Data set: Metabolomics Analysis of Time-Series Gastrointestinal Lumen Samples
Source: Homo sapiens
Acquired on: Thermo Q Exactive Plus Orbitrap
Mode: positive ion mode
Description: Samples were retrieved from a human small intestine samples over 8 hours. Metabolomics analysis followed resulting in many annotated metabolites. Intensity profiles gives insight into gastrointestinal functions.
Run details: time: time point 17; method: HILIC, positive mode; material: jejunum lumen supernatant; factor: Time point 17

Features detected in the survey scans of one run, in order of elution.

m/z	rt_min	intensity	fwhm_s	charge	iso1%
142.0479	8.40	3.6e5	3	-	-
169.0613	8.40	3.1e5	6	-	-
657.2693	8.40	2.3e5	4	-	-
530.2215	8.40	2.2e5	2	-	-
408.1499	8.40	2.1e5	2	-	-
310.1405	8.41	7.0e5	3	-	-
342.1669	8.41	5.7e5	4	1	8
680.3241	8.41	4.3e5	3	1	36
244.1300	8.41	3.6e5	3	-	-
332.1226	8.41	3.1e5	2	-	-
365.1806	8.41	2.7e5	4	-	-
658.3424	8.41	2.7e5	3	-	-
266.1118	8.41	2.2e5	3	-	-
276.1563	8.41	6.7e5	2	-	-
298.1382	8.41	3.2e5	2	-	-
184.0722	8.41	2.2e5	3	-	-
269.1120	8.42	1.6e6	3	1	10
291.0955	8.42	5.2e5	3	-	-
244.0951	8.42	3.5e5	3	-	-
369.1755	8.42	3.3e5	4	-	-
214.0330	8.43	5.8e5	13	1	8
148.0431	8.43	3.1e5	2	-	-
523.2500	8.44	1.7e6	4	1	24
355.1598	8.44	1.0e6	3	1	16
333.1777	8.45	1.2e6	4	1	16
349.1115	8.45	8.6e5	4	1	12
501.2680	8.45	7.3e5	3	1	25
161.0925	8.46	1.5e6	3	1	6
183.0746	8.46	7.4e5	3	-	-
100.1123	8.46	6.7e5	5	-	-
348.1775	8.46	3.0e5	2	-	-
212.0748	8.46	2.0e5	44	-	-
118.0654	8.47	2.3e6	5	-	-
444.2464	8.47	8.3e5	5	1	24
562.2736	8.47	2.9e5	3	-	-
273.1088	8.48	9.4e5	3	1	12
214.1501	8.48	5.1e5	8	-	-
118.0865	8.49	2.1e6	10	-	-
72.0810	8.49	1.6e6	10	-	-
115.1233	8.49	1.1e6	3	-	-
122.0967	8.49	8.3e5	6	-	-
205.1188	8.49	6.3e5	4	1	9
306.1668	8.49	3.3e5	3	-	-
311.1246	8.49	2.8e5	4	-	-
287.1042	8.49	2.7e5	2	-	-
466.2284	8.50	2.1e6	5	1	23
76.0394	8.50	1.3e6	1	-	-
265.1223	8.50	4.8e5	3	1	16
96.0810	8.50	3.6e5	33	-	-
298.1380	8.50	3.0e5	3	-	-
376.1725	8.50	2.8e5	6	-	-
300.1084	8.50	2.3e5	2	-	-
328.1487	8.50	2.1e5	3	-	-
391.2349	8.51	6.4e5	9	1	22
325.1492	8.51	5.6e5	2	-	-
303.1672	8.51	3.3e5	3	-	-
453.1966	8.51	2.9e5	2	-	-
431.2145	8.51	2.4e5	3	-	-
387.1519	8.52	2.2e6	2	1	16
593.2921	8.52	2.2e6	2	1	32
76.0395	8.52	1.9e6	2	-	-
571.3101	8.52	1.5e6	3	1	23
409.1340	8.52	1.4e6	2	1	15
337.1114	8.52	6.4e5	3	-	-
432.2095	8.52	4.5e5	2	-	-
415.1631	8.52	3.4e5	3	-	-
258.1107	8.52	2.9e5	2	-	-
401.2040	8.52	2.8e5	6	1	27
416.1936	8.52	2.7e5	4	-	-
431.1157	8.52	2.5e5	2	-	-
120.0035	8.53	5.3e5	5	-	-
340.1490	8.53	3.1e5	8	-	-
408.1865	8.53	5.2e5	4	-	-
396.1864	8.53	3.2e5	3	-	-
175.1082	8.53	2.8e5	3	-	-
77.0388	8.54	1.5e6	8	-	-
311.1334	8.54	1.4e6	3	1	9
472.2414	8.54	8.9e5	5	1	24
289.1514	8.54	5.9e5	3	-	-
494.2236	8.54	3.9e5	5	1	28
429.2089	8.54	2.0e5	4	-	-
214.1460	8.55	5.7e5	5	1	10
314.0855	8.55	3.2e5	3	-	-
274.0930	8.55	2.2e5	3	-	-
118.0865	8.56	2.0e6	6	-	-
118.0655	8.56	2.0e6	2	-	-
144.9825	8.56	8.2e5	68	-	-
246.1456	8.56	7.3e5	3	1	11
268.1274	8.56	4.3e5	3	-	-
384.1510	8.56	4.3e5	3	-	-
214.0362	8.56	3.5e5	3	-	-
74.1083	8.56	2.5e5	6	-	-
366.1404	8.56	2.2e5	4	-	-
195.1232	8.56	2.2e5	32	-	-
147.0768	8.57	1.7e6	3	1	6
405.1991	8.57	4.7e5	3	1	19
72.0810	8.57	1.5e6	16	-	-
116.1073	8.57	1.5e6	4	-	-
115.1233	8.57	1.2e6	18	-	-
169.0587	8.57	4.1e5	3	-	-
567.2765	8.57	2.6e5	3	-	-
233.1131	8.58	8.9e5	7	1	10
458.2520	8.58	3.6e5	9	1	33
545.2942	8.58	2.1e5	3	-	-
263.0746	8.59	1.2e6	3	1	8
318.1669	8.59	9.0e5	8	1	16
245.1139	8.60	1.2e6	2	1	15
367.7001	8.60	2.2e5	4	2	41
332.1226	8.60	2.5e5	3	-	-
90.0916	8.61	4.9e5	26	-	-
310.1407	8.61	3.7e5	3	-	-
191.1031	8.61	2.9e5	3	-	-
88.0759	8.62	2.6e6	13	-	-
74.0943	8.62	2.3e5	13	-	-
306.1667	8.62	2.2e5	3	-	-
560.2942	8.63	1.5e6	3	1	27
582.2763	8.63	4.9e5	3	1	21
118.0654	8.64	2.4e6	7	-	-
122.0967	8.64	8.0e5	9	-	-
363.1647	8.64	2.2e5	6	-	-
266.1119	8.65	7.2e5	4	1	12
419.1285	8.65	2.9e5	3	-	-
74.0997	8.65	2.1e5	2	-	-
341.1829	8.66	2.3e6	9	1	15
195.0745	8.66	4.1e5	4	-	-
381.0803	8.66	2.1e5	2	-	-
188.0357	8.67	7.4e5	2	-	-
226.1193	8.67	5.3e5	4	-	-
397.1704	8.67	2.2e5	2	-	-
173.0925	8.68	1.2e6	6	1	8
388.1824	8.68	1.0e6	3	1	13
375.1884	8.68	6.0e5	3	1	15
360.1509	8.68	5.1e5	4	-	-
347.1934	8.68	2.9e5	3	-	-
174.1040	8.68	2.7e5	3	-	-
334.1619	8.68	2.7e5	4	-	-
622.2099	8.68	1.7e6	2	1	20
88.0760	8.69	2.4e6	3	-	-
152.1081	8.69	1.7e6	1	-	-
247.0584	8.69	7.2e5	3	-	-
523.2157	8.69	5.7e5	6	-	-
221.0192	8.69	3.2e5	7	-	-
598.2863	8.70	1.4e6	2	1	27
135.0815	8.70	1.3e6	1	-	-
122.0967	8.70	8.6e5	9	-	-
125.0000	8.70	8.2e5	1	-	-
727.8725	8.70	5.3e5	7	2	78
408.6444	8.70	3.9e5	1	-	-
86.0966	8.70	3.1e5	2	-	-
553.1700	8.70	2.2e5	3	-	-
118.0654	8.71	2.6e6	7	-	-
794.2997	8.71	1.4e6	2	1	32
501.2328	8.71	6.4e5	4	1	24
284.1076	8.71	6.0e5	4	-	-
316.1639	8.71	5.8e5	4	-	-
98.9844	8.71	3.9e5	2	-	-
214.0300	8.71	3.8e5	4	-	-
670.3425	8.71	2.9e5	4	-	-
128.8010	8.71	2.8e5	3	-	-
714.1948	8.71	2.7e5	3	-	-
64.7781	8.71	2.4e5	3	-	-
184.0738	8.71	8.2e5	3	-	-
88.1123	8.71	6.2e5	34	-	-
665.7487	8.71	5.2e5	2	-	-
64.7770	8.71	3.5e5	4	-	-
537.6981	8.71	3.4e5	2	-	-
336.0880	8.71	2.2e5	3	-	-
84.0446	8.72	1.3e6	3	-	-
88.0697	8.72	3.8e5	6	-	-
134.0752	8.73	8.9e5	2	-	-
701.3480	8.73	4.6e5	3	1	22
256.9701	8.73	2.6e5	2	-	-
448.1442	8.73	2.5e5	4	-	-
296.0669	8.74	9.4e5	7	-	-
151.1019	8.74	7.8e5	6	-	-
101.0712	8.74	2.1e5	3	-	-
87.0634	8.74	2.1e5	3	-	-
77.0387	8.74	1.7e6	25	-	-
89.0760	8.74	5.2e5	6	-	-
376.1723	8.74	3.1e5	4	-	-
453.1754	8.74	2.0e5	2	-	-
420.2233	8.75	2.5e5	2	-	-
191.0408	8.76	2.7e5	4	-	-
139.1233	8.77	2.4e6	14	-	-
118.0654	8.77	2.3e6	2	-	-
174.0902	8.77	1.8e6	5	-	-
515.2469	8.77	8.4e5	3	1	21
788.4045	8.77	7.3e5	4	2	94
524.1989	8.77	6.8e5	4	1	23
710.3617	8.77	5.0e5	4	1	40
319.1619	8.77	4.7e5	3	-	-
509.1994	8.77	3.4e5	4	-	-
359.1933	8.77	2.6e5	3	-	-
591.3517	8.77	2.3e5	5	1	45
196.0722	8.77	2.1e5	3	-	-
169.0588	8.78	2.3e6	5	-	-
688.3793	8.78	1.5e6	6	1	39
537.2293	8.78	8.1e5	3	1	27
60.0447	8.78	6.9e5	11	-	-
226.1193	8.78	6.5e5	4	1	7
